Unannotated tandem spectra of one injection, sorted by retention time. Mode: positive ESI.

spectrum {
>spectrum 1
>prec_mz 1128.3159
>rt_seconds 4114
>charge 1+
#m/z	Int.
147.0658	5
149.0449	63
167.0553	15
207.0319	5
209.0119	6
221.0843	86
225.0429	65
227.0205	2
239.0949	39
266.9993	7
281.0514	53
283.0282	2
285.0098	42
295.1043	5
299.0620	69
324.9868	4
326.9667	3
341.0181	49
344.9767	18
355.0701	100
359.0289	78
400.9850	15
415.0371	24
418.9957	10
429.0893	20
475.0048	4
}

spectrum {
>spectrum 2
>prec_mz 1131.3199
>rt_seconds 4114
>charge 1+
#m/z	Int.
149.0449	100
150.0438	11
151.0415	13
167.0544	15
221.0844	96
222.0841	31
223.0799	14
225.0429	78
226.0429	15
227.0386	13
239.0943	43
240.0950	15
281.0518	45
282.0507	22
283.0490	16
285.0099	45
286.0087	16
299.0616	71
300.0640	33
301.0590	14
341.0178	40
342.0178	24
343.0165	11
344.9762	11
355.0697	83
356.0709	48
357.0679	45
358.0648	11
359.0286	60
360.0290	43
361.0266	33
400.9865	12
401.9826	12
415.0360	13
416.0340	13
429.0880	14
}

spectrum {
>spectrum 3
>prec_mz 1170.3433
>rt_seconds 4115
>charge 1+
#m/z	Int.
343.2825	8
426.1503	15
562.3124	26
596.3961	13
645.9598	30
780.6268	26
800.7441	21
810.8423	4
823.7214	7
827.6909	38
852.0864	14
919.6909	18
937.8237	19
941.0342	14
984.3220	17
1002.0331	28
1021.3176	26
1056.4460	34
1066.0850	24
1071.0704	19
1072.1941	14
1106.1595	14
1108.4946	12
1111.1642	34
1125.9071	22
1135.1144	5
1141.5316	12
1153.1998	100
1154.1814	31
}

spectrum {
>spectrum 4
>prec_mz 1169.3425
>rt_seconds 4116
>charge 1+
#m/z	Int.
584.5140	34
586.4939	32
590.5851	37
603.5157	30
606.8116	39
737.8499	35
769.9462	32
825.9608	28
851.2855	32
854.2220	41
886.6353	25
963.8419	25
965.8163	39
979.9589	28
1032.0118	28
1041.8278	60
1055.1858	36
1056.7543	25
1060.3506	24
1066.0602	31
1073.0868	47
1075.0493	52
1093.4194	57
1094.9550	52
1096.2693	41
1105.0006	53
1111.6344	65
1116.0828	28
1122.9557	30
1123.6427	29
1133.3135	28
1133.9454	35
1135.0630	43
1151.1460	60
1152.0815	100
1152.7825	30
}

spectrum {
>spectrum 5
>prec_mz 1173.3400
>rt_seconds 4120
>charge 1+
#m/z	Int.
250.9922	23
267.0599	36
413.4570	14
530.3171	26
601.4615	38
603.7794	24
613.5251	16
623.5389	16
641.4893	14
666.4579	37
685.7823	32
690.7621	33
776.7550	14
815.0891	30
855.5448	23
876.5038	18
880.0223	24
881.9460	37
920.6105	39
928.0248	36
980.2793	22
1013.0446	37
1030.2501	13
1068.0211	17
1073.7996	31
1084.8560	19
1096.0294	22
1097.2078	23
1110.0403	23
1111.7360	13
1124.2288	76
1129.3651	30
1138.2352	36
1140.8608	32
1155.1219	100
1156.1517	72
}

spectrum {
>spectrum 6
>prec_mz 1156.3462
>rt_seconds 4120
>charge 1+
#m/z	Int.
355.1812	42
429.1492	33
503.2162	73
517.3605	25
530.6182	29
572.4412	31
620.6245	25
635.5439	28
837.4072	30
838.7146	34
850.7980	36
857.7281	36
883.9781	31
913.8239	34
974.7491	50
992.6515	40
1013.0084	40
1020.0608	38
1025.9097	28
1043.2220	44
1065.0850	36
1069.2104	29
1075.9902	29
1083.1219	47
1094.0851	37
1096.9984	100
1099.2322	37
1100.7013	52
1107.5326	45
1112.2242	41
1113.8290	55
1121.8181	68
1139.1755	90
1140.0111	97
1140.9048	43
1141.5798	28
}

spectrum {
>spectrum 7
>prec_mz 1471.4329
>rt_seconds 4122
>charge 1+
#m/z	Int.
354.9567	3
503.2910	5
597.3383	4
599.5219	4
873.6707	11
897.3785	4
905.1741	5
978.4879	3
1125.2767	3
1126.6758	4
1199.2679	7
1200.5684	4
1201.2867	8
1286.2511	4
1422.9086	23
1423.5118	100
1440.3398	4
}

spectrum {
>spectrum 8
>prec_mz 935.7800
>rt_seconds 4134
#m/z	Int.
587.6120	3
588.5853	5
589.5737	2
590.5677	2
599.6322	2
600.5276	4
601.5105	10
602.5222	27
603.4668	2
635.5404	5
636.5752	12
637.6095	6
638.6565	15
649.6055	4
650.5862	7
683.1860	3
875.7083	7
877.7496	3
900.8248	4
917.8242	10
918.8195	100
919.9575	2
}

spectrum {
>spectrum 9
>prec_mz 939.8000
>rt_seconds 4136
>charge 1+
#m/z	Int.
391.2543	10
515.3987	6
549.6664	9
576.7376	8
597.6223	5
609.5731	5
614.5053	5
623.5571	30
640.3427	8
641.5605	6
643.5815	4
655.6470	4
657.6580	19
659.6078	25
666.7131	5
671.8774	7
677.6187	6
683.6538	14
685.5126	6
771.8148	4
783.6073	5
807.7415	5
814.5422	5
825.8363	5
878.0553	5
879.7618	26
880.8577	21
881.9716	9
891.8107	5
894.9763	4
898.0632	8
903.9733	5
905.2372	7
921.8945	100
922.8542	35
924.1959	4
}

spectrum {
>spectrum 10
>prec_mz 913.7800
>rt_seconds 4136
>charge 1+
#m/z	Int.
95.0857	100
97.1015	40
97.9416	32
109.1014	76
121.1013	36
123.1167	46
172.0976	27
272.7336	32
300.1978	30
387.8333	28
395.0022	30
405.1118	26
430.4566	32
502.8601	36
573.8735	29
575.5051	64
578.8255	35
582.8122	32
597.4852	69
600.5134	33
616.5121	51
625.8099	35
633.4882	85
675.0894	33
749.5094	28
}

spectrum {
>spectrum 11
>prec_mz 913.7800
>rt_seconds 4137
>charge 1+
#m/z	Int.
597.5281	3
599.5659	4
600.5536	6
601.5465	3
602.6621	5
613.4946	4
614.5252	6
615.5435	6
616.5244	14
618.6046	3
633.5834	2
657.5192	3
853.9565	3
878.8137	11
896.1780	17
896.8264	100
897.7012	2
}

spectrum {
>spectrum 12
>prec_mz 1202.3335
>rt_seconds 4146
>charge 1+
#m/z	Int.
147.0661	6
149.0451	84
167.0556	19
207.0326	6
209.0116	6
221.0847	98
225.0432	75
227.0218	3
239.0952	49
266.9994	8
268.9800	3
281.0517	73
283.0308	4
285.0101	47
295.1034	6
299.0623	94
324.9876	6
326.9669	5
341.0186	58
342.9981	2
344.9771	21
355.0705	100
359.0293	91
400.9858	14
415.0373	32
418.9965	10
429.0897	20
460.9493	3
475.0044	5
}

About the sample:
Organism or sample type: Mus musculus
MS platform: LTQ Orbitrap Velos
Study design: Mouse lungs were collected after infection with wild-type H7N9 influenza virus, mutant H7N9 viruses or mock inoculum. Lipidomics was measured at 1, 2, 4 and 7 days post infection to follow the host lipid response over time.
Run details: method: lipidomics LC-MS/MS positive mode, LTQ Orbitrap Velos; time: 1 days; material: lung
Data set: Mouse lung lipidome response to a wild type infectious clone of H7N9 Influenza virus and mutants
